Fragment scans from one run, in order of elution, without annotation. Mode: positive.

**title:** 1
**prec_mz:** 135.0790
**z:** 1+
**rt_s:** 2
                  M/Z    Relative intensity
             135.0792                  0.62
             107.0855                  0.04
              95.0609                  0.03
              94.0526                  0.77
              93.0448                  1.00
              84.0319                  0.11
              83.0241                  0.03
              56.0374                  0.02
END

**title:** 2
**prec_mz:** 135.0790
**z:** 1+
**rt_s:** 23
                  M/Z    Relative intensity
             135.0791                  0.63
              95.0605                  0.03
              94.0526                  0.83
              93.0448                  1.00
              84.0320                  0.11
              83.0241                  0.03
              56.0374                  0.02
END

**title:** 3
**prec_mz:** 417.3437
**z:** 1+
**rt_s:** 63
                  M/Z    Relative intensity
             188.1841                  0.05
             187.1805                  1.00
             170.1540                  0.15
             116.0707                  0.03
              86.0965                  0.20
              84.0809                  0.03
              72.0811                  0.03
              70.0655                  0.04
END

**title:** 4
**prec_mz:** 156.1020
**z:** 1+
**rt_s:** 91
                  M/Z    Relative intensity
             156.1045                  1.00
             139.0753                  0.12
             138.0913                  0.18
             128.1433                  0.06
             126.0913                  0.14
             111.0805                  0.13
             110.0965                  0.10
             110.0720                  0.07
             110.0608                  0.11
              99.0441                  0.07
              97.0648                  0.27
              95.0855                  0.29
              93.0699                  0.10
              83.0857                  0.05
              71.0494                  0.07
              69.0702                  0.31
              67.0546                  0.07
              55.0547                  0.05
END

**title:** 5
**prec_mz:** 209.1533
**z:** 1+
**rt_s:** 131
                  M/Z    Relative intensity
             209.1514                  0.92
             191.1430                  0.68
             163.1120                  0.55
             153.0911                  0.55
             151.1118                  1.00
             149.0962                  0.82
             139.1118                  0.63
             133.1012                  1.00
             125.0961                  0.56
             123.0805                  0.91
             121.1012                  0.76
             109.1012                  0.66
             108.0444                  0.55
             107.0856                  0.73
              99.0805                  0.73
              99.0441                  0.78
              93.0699                  0.70
              71.0494                  0.82
END

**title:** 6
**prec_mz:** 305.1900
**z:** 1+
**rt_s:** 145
                  M/Z    Relative intensity
             305.1860                  0.05
             287.1387                  0.03
             245.1648                  0.03
             182.0811                  0.11
             181.1057                  0.04
             180.1019                  1.00
             166.0862                  0.05
             164.0706                  0.53
             152.0706                  0.05
             138.0913                  0.07
             136.0757                  0.15
             126.0913                  0.09
             124.0757                  0.05
             120.0808                  0.03
              95.0855                  0.02
              84.0809                  0.03
              83.0856                  0.06
              55.0547                  0.04
END

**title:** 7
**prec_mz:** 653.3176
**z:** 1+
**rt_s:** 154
                  M/Z    Relative intensity
             653.3182                  0.15
             512.2393                  0.05
             485.2516                  0.06
             345.1775                  0.08
             344.1732                  1.00
             343.1654                  0.36
             329.1472                  0.24
             285.1590                  0.02
             271.1438                  0.06
             182.0812                  0.08
             180.1019                  0.08
             164.0707                  0.08
             133.0859                  0.04
             116.0706                  0.02
              89.0598                  0.07
              84.0809                  0.02
              70.0654                  0.04
END

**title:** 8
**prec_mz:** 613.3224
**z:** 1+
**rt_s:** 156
                  M/Z    Relative intensity
             307.1646                  1.00
             293.0980                  0.06
             292.0957                  0.23
             290.1371                  0.34
             289.1543                  0.77
             272.1277                  0.28
             244.1334                  0.09
             182.0812                  0.39
             180.1019                  0.31
             166.0862                  0.06
             164.0707                  0.74
             152.0706                  0.14
             150.0550                  0.28
             140.1070                  0.09
             138.0914                  0.29
             126.0914                  0.06
             122.0600                  0.09
              97.0648                  0.07
END

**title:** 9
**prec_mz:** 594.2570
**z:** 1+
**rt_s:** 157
                  M/Z    Relative intensity
             594.2589                  0.30
             469.1754                  0.09
             435.1875                  0.11
             338.1054                  0.31
             321.1443                  0.22
             304.1175                  0.05
             303.1698                  0.08
             290.0797                  0.07
             258.1086                  0.12
             256.0928                  0.29
             210.0875                  0.06
             200.0488                  0.07
             182.0806                  0.07
             180.1020                  0.48
             164.0706                  0.06
             132.0768                  1.00
             126.0914                  0.06
              90.0550                  0.09
END

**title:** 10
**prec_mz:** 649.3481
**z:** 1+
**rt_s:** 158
                  M/Z    Relative intensity
             307.1646                  0.17
             290.1366                  0.03
             289.1541                  0.07
             196.0969                  0.04
             183.0848                  0.04
             182.0812                  1.00
             180.1020                  0.10
             165.0744                  0.02
             164.0707                  0.56
             150.0550                  0.02
             136.0757                  0.03
             126.0913                  0.05
              84.0809                  0.03
              70.0654                  0.03
END

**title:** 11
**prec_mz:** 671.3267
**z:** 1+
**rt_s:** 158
                  M/Z    Relative intensity
             348.1543                  0.05
             347.1580                  1.00
             303.1703                  0.03
             210.1124                  0.07
             204.0633                  0.12
             196.0970                  0.08
             182.0812                  0.17
             180.1019                  0.20
             168.1020                  0.02
             166.0865                  0.03
             164.0707                  0.12
             136.0757                  0.02
             126.0912                  0.03
             116.0706                  0.03
              86.0966                  0.02
              84.0809                  0.03
              72.0812                  0.03
              70.0655                  0.05
END

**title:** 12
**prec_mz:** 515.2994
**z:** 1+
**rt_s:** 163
                  M/Z    Relative intensity
             515.2988                  0.92
             497.2877                  0.08
             391.2180                  0.05
             390.2140                  1.00
             373.1870                  0.27
             372.2032                  0.16
             345.1924                  0.17
             327.1814                  0.26
             275.1500                  0.13
             225.1348                  0.08
             180.1017                  0.08
             162.1027                  0.10
             156.0769                  0.13
             126.0914                  0.06
             116.0706                  0.04
             110.0714                  0.15
              83.0857                  0.04
              70.0655                  0.06
END

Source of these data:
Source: Homo sapiens
Mass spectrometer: Q Exactive
Method: C18 positive ESI, Q Exactive
Material: feces
Clinical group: healthy
Extract: ethanol-water (9:1)
Project: Amerindians UrbanizationGradient
MassIVE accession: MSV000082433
